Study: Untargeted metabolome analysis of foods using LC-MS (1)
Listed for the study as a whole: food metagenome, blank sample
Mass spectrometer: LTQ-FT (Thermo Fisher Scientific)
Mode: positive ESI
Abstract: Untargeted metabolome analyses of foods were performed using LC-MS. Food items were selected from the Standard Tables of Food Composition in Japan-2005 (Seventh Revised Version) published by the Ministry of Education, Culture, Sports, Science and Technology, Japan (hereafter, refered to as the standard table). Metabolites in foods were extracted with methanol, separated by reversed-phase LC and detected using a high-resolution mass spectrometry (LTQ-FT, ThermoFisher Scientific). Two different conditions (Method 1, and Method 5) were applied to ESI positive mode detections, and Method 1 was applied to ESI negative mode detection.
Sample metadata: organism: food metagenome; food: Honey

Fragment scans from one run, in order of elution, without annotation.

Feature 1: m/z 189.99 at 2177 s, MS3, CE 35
Other peaks (<25%):
144.0188
Main peaks (>25%):
171.9954

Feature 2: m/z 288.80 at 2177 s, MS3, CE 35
Other peaks (<25%):
202.9911 / 260.8807 / 211.0751 / 144.7973 / 241.0716 / 97.1002 / 100.9532
Main peaks (>25%):
252.9791 / 199.3419 / 271.2375

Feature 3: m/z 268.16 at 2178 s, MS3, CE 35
Other peaks (<25%):
252.2804 / 166.1473
Main peaks (>25%):
212.0630

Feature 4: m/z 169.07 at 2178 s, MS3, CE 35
Other peaks (<25%):
80.9888 / 141.0142 / 139.0512 / 112.9914 / 70.9111 / 133.0039 / 128.8678 / 82.9666
Main peaks (>25%):
122.9405 / 151.1181

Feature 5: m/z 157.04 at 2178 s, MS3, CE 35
Other peaks (<25%):
110.9585 / 80.8336 / 96.8125 / 120.8070 / 94.8820
Main peaks (>25%):
138.9641

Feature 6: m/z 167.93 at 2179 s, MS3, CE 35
Other peaks (<25%):
122.1074 / 140.0548 / 127.0773 / 80.0458 / 107.9249
Main peaks (>25%):
109.8792 / 125.9520 / 138.0023 / 149.9457

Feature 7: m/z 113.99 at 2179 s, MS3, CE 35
Other peaks (<25%):
71.9469
Main peaks (>25%):
95.9135

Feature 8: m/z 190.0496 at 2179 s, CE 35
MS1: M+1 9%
Other peaks (<25%):
144.0200
Main peaks (>25%):
171.8850

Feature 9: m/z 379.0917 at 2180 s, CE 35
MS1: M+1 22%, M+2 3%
Other peaks (<25%):
360.2279 / 361.2577 / 171.9975 / 282.7272 / 251.8521 / 277.2947 / 363.1195
Main peaks (>25%):
190.0364

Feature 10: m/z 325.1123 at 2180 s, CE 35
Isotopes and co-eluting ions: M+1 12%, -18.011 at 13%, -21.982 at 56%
Other peaks (<25%):
270.8910 / 307.0233 / 253.0990 / 288.1954 / 270.1956 / 232.1931 / 259.2092 / 126.9187 / 216.8748 / 260.8921 / 247.0922 / 235.0199 / 241.1669 / 149.0882 / 199.1385
Main peaks (>25%):
288.9083 / 269.2648 / 268.2184

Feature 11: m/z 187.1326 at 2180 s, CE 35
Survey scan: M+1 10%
Other peaks (<25%):
139.0284 / 123.0410 / 80.9842 / 127.0556 / 106.8728 / 132.9762 / 109.0518 / 96.9435 / 110.9873
Main peaks (>25%):
169.0766 / 156.9748 / 151.0101

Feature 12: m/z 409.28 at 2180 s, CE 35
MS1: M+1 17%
Other peaks (<25%):
373.0663 / 349.0626 / 187.0574 / 350.2827 / 361.0464 / 400.0886 / 277.9619 / 325.3143 / 400.9270 / 318.7929 / 301.0551 / 331.1817 / 156.9830 / 362.9216 / 335.3616 / 366.9569 / 299.1425 / 355.1902
Main peaks (>25%):
391.1683

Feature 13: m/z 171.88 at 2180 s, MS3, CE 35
Other peaks (<25%):
162.0598
Main peaks (>25%):
143.9472

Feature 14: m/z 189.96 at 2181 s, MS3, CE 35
Other peaks (<25%):
144.0750
Main peaks (>25%):
171.9606

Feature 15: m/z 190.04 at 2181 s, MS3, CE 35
Other peaks (<25%):
143.9961
Main peaks (>25%):
171.8740

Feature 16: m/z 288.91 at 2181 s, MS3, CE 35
Other peaks (<25%):
139.1387 / 216.0933 / 271.0261 / 144.2622 / 219.3188 / 126.9180 / 222.8431 / 100.9719
Main peaks (>25%):
253.1884 / 224.8998

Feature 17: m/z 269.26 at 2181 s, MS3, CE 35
Other peaks (<25%):
121.1751 / 150.0845
Main peaks (>25%):
213.1820 / 212.1879

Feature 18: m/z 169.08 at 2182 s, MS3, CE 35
Other peaks (<25%):
139.0331 / 140.9362 / 70.7243 / 67.0237 / 95.0291 / 97.0103 / 109.3315 / 111.0926 / 133.1118 / 125.1375 / 113.1106 / 59.0465
Main peaks (>25%):
123.0942 / 151.0166 / 80.9829

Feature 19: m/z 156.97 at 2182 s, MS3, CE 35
Other peaks (<25%):
110.9664 / 121.0746 / 96.9910
Main peaks (>25%):
138.9320

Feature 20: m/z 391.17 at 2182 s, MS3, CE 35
Other peaks (<25%):
271.0693 / 247.2678 / 288.3084 / 354.8999 / 331.1012 / 229.1854 / 237.0170 / 320.5965 / 335.4770 / 361.2684 / 268.1339 / 301.4237 / 373.7717 / 283.2226 / 275.1615 / 228.4368 / 289.0310 / 171.6456 / 245.9868
Main peaks (>25%):
373.0931 / 343.1585 / 312.8976

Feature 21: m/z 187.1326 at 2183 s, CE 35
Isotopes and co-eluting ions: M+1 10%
Other peaks (<25%):
138.8936 / 123.1431 / 70.9288 / 80.9954 / 108.9977 / 97.0553 / 127.1075 / 132.9578
Main peaks (>25%):
169.0211 / 156.9398 / 150.9730

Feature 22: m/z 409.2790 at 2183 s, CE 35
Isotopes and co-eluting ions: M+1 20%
Other peaks (<25%):
373.1405 / 187.1226 / 205.1210 / 349.2612 / 247.2000 / 289.0906 / 301.1874 / 284.0927 / 228.9239 / 268.9836 / 348.0528 / 203.0510 / 325.0461 / 327.6889 / 330.2749 / 328.9445 / 168.8956 / 318.1290 / 319.2259 / 331.0920 / 294.2501 / 343.1536 / 381.3881 / 198.1078 / 365.3169 / 190.0464 / 156.8698
Main peaks (>25%):
391.1130

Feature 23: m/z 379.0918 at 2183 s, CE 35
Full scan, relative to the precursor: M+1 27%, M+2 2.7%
Other peaks (<25%):
361.2385 / 369.8540 / 360.3279 / 171.8538 / 289.2245 / 343.1934 / 252.2172 / 335.2981
Main peaks (>25%):
189.9804

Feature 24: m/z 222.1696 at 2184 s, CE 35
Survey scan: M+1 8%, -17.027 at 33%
Other peaks (<25%):
204.1116
Main peaks (>25%):
204.8966 / 186.9805

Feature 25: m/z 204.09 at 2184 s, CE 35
Other peaks (<25%):
155.9764 / 95.8868 / 144.0085 / 150.0306 / 96.9419 / 195.1746 / 127.0435 / 144.9432 / 109.9885 / 162.0022 / 83.9571 / 158.0363 / 162.9925 / 177.0540
Main peaks (>25%):
167.9802 / 113.9702 / 186.0488 / 126.0564 / 137.9880

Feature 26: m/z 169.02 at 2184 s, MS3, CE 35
Other peaks (<25%):
80.9995 / 141.0664 / 98.9597 / 96.9795 / 70.7881 / 125.0222 / 109.2193 / 113.0354
Main peaks (>25%):
123.0710 / 151.1391 / 139.1068

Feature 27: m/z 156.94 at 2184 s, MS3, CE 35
Other peaks (<25%):
110.9710 / 120.8719 / 99.1762
Main peaks (>25%):
138.9813

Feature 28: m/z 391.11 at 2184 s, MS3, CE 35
Other peaks (<25%):
359.2082 / 206.0160 / 271.0328 / 247.0291 / 299.2198
Main peaks (>25%):
361.0457 / 373.2244 / 300.7344 / 355.1419 / 289.0492 / 330.9405

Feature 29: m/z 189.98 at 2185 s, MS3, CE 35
Other peaks (<25%):
144.0284
Main peaks (>25%):
171.9158

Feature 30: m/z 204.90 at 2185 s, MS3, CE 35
Main peaks (>25%):
176.5044

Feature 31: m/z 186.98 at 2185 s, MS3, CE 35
Other peaks (<25%):
123.0749 / 139.0603
Main peaks (>25%):
169.0241 / 157.0047 / 150.9933

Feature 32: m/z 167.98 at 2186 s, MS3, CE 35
Other peaks (<25%):
127.0296 / 140.0111 / 121.7700 / 98.0357 / 123.8064 / 99.0410
Main peaks (>25%):
109.9794 / 149.9095 / 126.0360 / 137.7920

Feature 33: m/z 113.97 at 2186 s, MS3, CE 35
Main peaks (>25%):
95.8283

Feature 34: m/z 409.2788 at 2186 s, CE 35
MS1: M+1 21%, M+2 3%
Other peaks (<25%):
186.9933 / 204.7594 / 348.9917 / 288.8417 / 301.2104 / 396.7226 / 355.0508 / 400.9611 / 399.7279 / 188.1905 / 293.8483 / 307.3261 / 318.9982 / 392.3707 / 337.3363 / 350.3306 / 141.0706 / 380.9713 / 347.2577 / 313.1022 / 326.0610
Main peaks (>25%):
391.1297 / 373.1178

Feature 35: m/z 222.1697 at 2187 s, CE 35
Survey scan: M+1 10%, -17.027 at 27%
Other peaks (<25%):
202.8116
Main peaks (>25%):
204.9374 / 186.9892

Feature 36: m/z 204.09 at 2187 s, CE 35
Other peaks (<25%):
125.9506 / 156.0035 / 95.9635 / 143.9234 / 150.0021 / 126.9910 / 144.9525 / 195.0908 / 96.9930 / 109.9708 / 162.0758
Main peaks (>25%):
167.9778 / 113.9718 / 185.9721 / 137.9153

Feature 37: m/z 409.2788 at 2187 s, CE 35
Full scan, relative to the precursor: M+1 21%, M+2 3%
Other peaks (<25%):
350.1218 / 373.9267 / 401.0835 / 393.3710 / 262.2152 / 204.9125 / 187.9740 / 228.9952 / 364.0261 / 165.0386 / 290.0028 / 319.1066 / 320.1399 / 272.0857 / 366.2692 / 399.0903 / 259.1150 / 321.2330 / 279.1511 / 306.9974 / 291.9417 / 367.2652 / 221.0990 / 331.2416 / 344.2315 / 163.0995 / 348.2792
Main peaks (>25%):
392.2409

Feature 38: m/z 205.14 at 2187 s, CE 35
Other peaks (<25%):
138.8922 / 188.0302 / 157.0205 / 114.1551 / 126.9853 / 144.8730 / 125.9212 / 96.9121 / 176.9833 / 159.0763 / 151.0043 / 163.0647 / 108.8976 / 111.0108 / 145.8391 / 138.0198 / 151.8045 / 72.9519 / 125.0720 / 104.9282 / 148.9043 / 158.1405
Main peaks (>25%):
168.9433 / 187.0646 / 114.9376

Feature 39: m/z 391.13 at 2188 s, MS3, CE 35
Other peaks (<25%):
301.3807 / 343.2156 / 295.3218 / 319.1011 / 253.3682 / 330.9861
Main peaks (>25%):
373.2475 / 361.0844 / 313.1828 / 271.0734 / 276.1870

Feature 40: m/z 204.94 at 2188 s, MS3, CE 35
Main peaks (>25%):
98.9718 / 175.9204

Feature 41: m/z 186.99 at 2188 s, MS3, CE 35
Other peaks (<25%):
138.9241 / 107.2727 / 123.0332 / 102.3691
Main peaks (>25%):
169.0957 / 157.1020 / 151.1071

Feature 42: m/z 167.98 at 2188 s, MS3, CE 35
Other peaks (<25%):
126.9719 / 137.9791 / 140.1397 / 107.9613 / 121.8740 / 97.8501 / 135.3118 / 99.1530
Main peaks (>25%):
125.9372 / 149.9907 / 109.9678

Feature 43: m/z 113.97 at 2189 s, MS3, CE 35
Main peaks (>25%):
95.9555

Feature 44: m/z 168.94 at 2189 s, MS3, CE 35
Other peaks (<25%):
111.0569 / 139.0909 / 97.1478 / 123.1880
Main peaks (>25%):
150.8922 / 141.0311 / 127.1095 / 126.0037 / 109.9256

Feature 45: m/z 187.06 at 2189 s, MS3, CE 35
Other peaks (<25%):
126.1325 / 127.1306
Main peaks (>25%):
169.1179 / 157.0887 / 159.0005 / 92.8499 / 141.0686

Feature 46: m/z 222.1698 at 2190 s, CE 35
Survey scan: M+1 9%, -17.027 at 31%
Main peaks (>25%):
204.7760 / 186.9893

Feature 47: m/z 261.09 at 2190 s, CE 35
Other peaks (<25%):
145.0727 / 243.1446 / 200.1788 / 215.2311
Main peaks (>25%):
217.0291 / 187.9846

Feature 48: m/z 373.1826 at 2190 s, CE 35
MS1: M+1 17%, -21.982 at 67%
Other peaks (<25%):
313.2348 / 201.1069 / 329.2148 / 325.2612 / 253.1087 / 350.8154 / 212.1544 / 363.9249 / 193.0391 / 326.3682 / 202.8851 / 191.2431 / 314.1029 / 343.0992 / 327.0287
Main peaks (>25%):
211.1511 / 355.2749 / 283.2274

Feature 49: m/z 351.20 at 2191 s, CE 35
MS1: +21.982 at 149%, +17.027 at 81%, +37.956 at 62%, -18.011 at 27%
Other peaks (<25%):
259.0913 / 122.9824 / 231.0252 / 308.1477 / 291.2292
Main peaks (>25%):
333.1498 / 190.0696 / 334.3034 / 316.0477 / 189.0516

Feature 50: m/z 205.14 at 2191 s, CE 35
Other peaks (<25%):
144.9284 / 113.8539 / 188.2009 / 127.0106 / 156.8954 / 195.8009 / 158.9377 / 97.0165 / 159.8214 / 126.0756 / 108.8860 / 162.8322 / 177.0743 / 138.1174 / 175.1145 / 95.9608 / 151.0598 / 162.1561 / 144.0232 / 127.9482 / 135.8996 / 68.9412 / 123.1125 / 160.8271
Main peaks (>25%):
168.9635 / 187.0806 / 114.9120 / 138.9346

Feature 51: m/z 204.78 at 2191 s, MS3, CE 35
Other peaks (<25%):
186.9771
Main peaks (>25%):
104.9448 / 161.7673
